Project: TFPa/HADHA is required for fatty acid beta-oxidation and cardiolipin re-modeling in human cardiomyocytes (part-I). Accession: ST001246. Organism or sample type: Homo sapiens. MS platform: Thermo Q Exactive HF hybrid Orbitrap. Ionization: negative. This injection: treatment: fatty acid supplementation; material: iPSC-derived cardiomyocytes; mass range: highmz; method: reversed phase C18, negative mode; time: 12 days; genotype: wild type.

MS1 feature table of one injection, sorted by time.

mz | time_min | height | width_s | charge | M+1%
1475.6526 | 8.56 | 3.5e4 | 3 | - | -
1634.9520 | 8.56 | 3.2e4 | 2 | - | -
1559.9394 | 8.57 | 1.2e5 | 5 | - | -
1647.9685 | 8.57 | 1.2e5 | 4 | 1 | 91
1411.9660 | 8.57 | 8.2e4 | 4 | 1 | 83
1578.9328 | 8.57 | 5.9e4 | 4 | - | -
1476.7187 | 8.57 | 5.8e4 | 3 | - | -
1593.9350 | 8.57 | 5.5e4 | 1 | - | -
1677.9545 | 8.57 | 5.4e4 | 3 | - | -
1643.9419 | 8.57 | 4.3e4 | 4 | - | -
1599.9068 | 8.57 | 3.4e4 | 3 | - | -
1410.0834 | 8.57 | 1.7e4 | 2 | - | -
1641.9329 | 8.57 | 1.0e5 | 4 | - | -
1595.9453 | 8.57 | 7.1e4 | 4 | 1 | 85
1730.9771 | 8.57 | 5.0e4 | 4 | - | -
1658.9536 | 8.57 | 3.5e4 | 5 | - | -
1371.9330 | 8.58 | 2.1e4 | 3 | - | -
1613.8944 | 8.58 | 6.2e4 | 3 | 1 | 116
1624.0085 | 8.58 | 5.5e4 | 4 | 1 | 91
1592.9328 | 8.58 | 5.2e4 | 3 | - | -
1633.9420 | 8.58 | 4.7e4 | 4 | 1 | 64
1617.9151 | 8.58 | 4.6e4 | 5 | - | -
1594.9473 | 8.58 | 3.4e4 | 3 | - | -
1746.9564 | 8.58 | 2.4e4 | 5 | 1 | 40
1694.9265 | 8.58 | 2.2e4 | 1 | - | -
1709.9353 | 8.58 | 2.0e4 | 1 | - | -
1637.9444 | 8.59 | 1.1e5 | 5 | 1 | 119
1601.9646 | 8.59 | 9.2e4 | 5 | - | -
1657.9792 | 8.59 | 6.8e4 | 4 | - | -
1603.9680 | 8.59 | 6.6e4 | 4 | - | -
1597.9028 | 8.59 | 4.8e4 | 4 | - | -
1571.8979 | 8.59 | 3.8e4 | 1 | - | -
1678.9503 | 8.59 | 3.7e4 | 3 | 1 | 154
1743.9835 | 8.59 | 3.7e4 | 3 | 1 | 66
1568.9697 | 8.59 | 3.6e4 | 2 | - | -
1737.9646 | 8.59 | 3.0e4 | 1 | - | -
1717.9520 | 8.59 | 2.9e4 | 2 | - | -
1696.9248 | 8.59 | 2.9e4 | 3 | 1 | 117
1644.9428 | 8.59 | 2.9e4 | 2 | - | -
1498.2003 | 8.59 | 2.8e4 | 3 | - | -
